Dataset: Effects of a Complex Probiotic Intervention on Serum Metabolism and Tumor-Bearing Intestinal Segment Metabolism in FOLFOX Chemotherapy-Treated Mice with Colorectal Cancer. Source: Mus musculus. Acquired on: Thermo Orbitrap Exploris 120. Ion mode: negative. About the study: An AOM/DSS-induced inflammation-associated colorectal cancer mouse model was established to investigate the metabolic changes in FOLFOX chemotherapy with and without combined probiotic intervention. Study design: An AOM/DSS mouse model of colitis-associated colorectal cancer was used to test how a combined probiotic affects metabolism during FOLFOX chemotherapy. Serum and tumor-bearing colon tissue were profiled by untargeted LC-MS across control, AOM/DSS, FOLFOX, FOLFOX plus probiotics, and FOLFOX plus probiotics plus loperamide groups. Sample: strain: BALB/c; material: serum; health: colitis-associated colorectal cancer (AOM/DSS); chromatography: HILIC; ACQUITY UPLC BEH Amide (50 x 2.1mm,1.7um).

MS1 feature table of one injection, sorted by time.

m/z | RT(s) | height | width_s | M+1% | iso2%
193.025 | 186 | 2.3e4 | 6 | - | -
220.178 | 186 | 2.2e4 | 11 | - | -
630.767 | 186 | 2.1e4 | 4 | - | -
242.176 | 186 | 2.0e4 | 12 | - | -
418.324 | 186 | 2.0e4 | 8 | - | -
279.212 | 186 | 2.0e4 | 7 | - | -
116.035 | 187 | 4.5e5 | 5 | - | -
236.860 | 187 | 1.2e5 | 6 | - | -
334.837 | 187 | 1.1e5 | 6 | - | -
296.098 | 187 | 8.9e4 | 5 | - | -
158.045 | 187 | 7.4e4 | 4 | - | -
432.814 | 187 | 7.1e4 | 5 | - | -
103.003 | 187 | 5.2e4 | 11 | - | -
352.866 | 187 | 4.0e4 | 6 | - | -
216.987 | 187 | 3.8e4 | 4 | - | -
336.835 | 187 | 3.7e4 | 4 | - | -
162.982 | 187 | 3.6e4 | 9 | - | -
590.810 | 187 | 3.3e4 | 4 | - | -
612.794 | 187 | 3.1e4 | 5 | - | -
255.250 | 187 | 3.1e4 | 9 | - | -
185.056 | 187 | 3.0e4 | 4 | - | -
238.858 | 187 | 2.6e4 | 6 | - | -
628.825 | 187 | 2.6e4 | 6 | - | -
532.790 | 187 | 2.3e4 | 5 | - | -
684.101 | 187 | 2.0e4 | 6 | - | -
164.938 | 188 | 4.0e4 | 7 | - | -
493.830 | 188 | 3.6e4 | 7 | - | -
395.853 | 188 | 3.2e4 | 7 | - | -
451.820 | 188 | 2.6e4 | 5 | - | -
296.882 | 188 | 2.2e4 | 5 | - | -
710.770 | 188 | 1.9e4 | 6 | - | -
162.939 | 188 | 4.8e5 | 8 | - | -
196.072 | 188 | 3.5e5 | 3 | - | -
432.871 | 188 | 4.8e4 | 8 | - | -
195.050 | 188 | 4.0e4 | 9 | - | -
278.928 | 188 | 3.9e4 | 11 | - | -
530.848 | 188 | 3.7e4 | 6 | - | -
252.062 | 188 | 3.5e4 | 7 | - | -
514.817 | 188 | 3.0e4 | 5 | - | -
353.843 | 188 | 2.4e4 | 7 | - | -
416.840 | 188 | 2.2e4 | 7 | - | -
632.871 | 188 | 2.1e4 | 9 | - | -
574.860 | 188 | 2.0e4 | 6 | - | -
476.880 | 188 | 1.9e4 | 9 | - | -
376.905 | 189 | 6.3e4 | 11 | - | -
474.882 | 189 | 5.9e4 | 9 | - | -
334.895 | 189 | 5.0e4 | 10 | - | -
575.834 | 189 | 3.1e4 | 6 | - | -
495.267 | 189 | 2.9e4 | 4 | - | -
236.918 | 189 | 2.6e4 | 9 | - | -
266.089 | 189 | 2.2e4 | 6 | - | -
477.857 | 189 | 2.2e4 | 8 | - | -
220.887 | 189 | 2.0e4 | 9 | - | -
242.051 | 190 | 4.0e5 | 6 | 8 | 2
88.040 | 190 | 1.8e5 | 3 | - | -
341.083 | 190 | 1.7e5 | 6 | 12 | -
173.056 | 190 | 1.5e5 | 3 | - | -
253.056 | 190 | 5.7e4 | 6 | - | -
325.088 | 190 | 3.3e4 | 7 | - | -
163.061 | 190 | 2.8e4 | 7 | - | -
379.880 | 190 | 2.4e4 | 7 | - | -
318.863 | 190 | 2.3e4 | 9 | - | -
182.057 | 190 | 2.2e4 | 4 | - | -
240.035 | 190 | 2.1e4 | 7 | - | -
398.123 | 190 | 1.9e4 | 5 | - | -
216.098 | 191 | 1.7e5 | 3 | - | -
292.139 | 191 | 2.0e4 | 4 | - | -
556.885 | 192 | 2.8e4 | 8 | - | -
514.875 | 193 | 2.2e4 | 7 | - | -
363.906 | 193 | 1.9e4 | 5 | - | -
199.097 | 193 | 8.7e4 | 3 | - | -
271.154 | 193 | 5.3e4 | 3 | - | -
307.083 | 193 | 4.2e4 | 5 | - | -
458.908 | 193 | 3.3e4 | 8 | - | -
170.057 | 193 | 3.1e4 | 5 | - | -
165.019 | 194 | 3.8e4 | 11 | - | -
616.897 | 194 | 1.9e4 | 6 | - | -
324.072 | 195 | 1.6e5 | 3 | - | -
201.113 | 195 | 1.1e5 | 3 | 9 | -
478.984 | 195 | 2.7e4 | 5 | - | -
524.938 | 196 | 3.7e4 | 2 | - | -
580.903 | 196 | 2.3e4 | 2 | - | -
246.980 | 197 | 1.2e6 | 3 | - | -
179.055 | 197 | 5.7e5 | 2 | - | -
116.071 | 197 | 5.0e5 | 3 | - | -
103.040 | 197 | 2.9e5 | 2 | - | -
567.004 | 198 | 1.1e6 | 8 | - | -
710.978 | 198 | 1.0e6 | 7 | - | -
171.027 | 198 | 7.8e5 | 8 | - | -
402.998 | 198 | 6.7e5 | 8 | - | -
113.024 | 198 | 3.0e5 | 10 | - | -
956.486 | 198 | 1.6e6 | 5 | - | -
905.009 | 198 | 1.5e6 | 5 | - | -
537.014 | 198 | 1.4e6 | 6 | - | -
1120.992 | 198 | 1.1e6 | 5 | - | -
927.465 | 198 | 1.1e6 | 7 | - | -
649.006 | 198 | 1.1e6 | 6 | - | -
1038.990 | 198 | 1.0e6 | 3 | - | -
1079.992 | 198 | 9.7e5 | 5 | - | -
701.020 | 198 | 9.0e5 | 5 | - | -
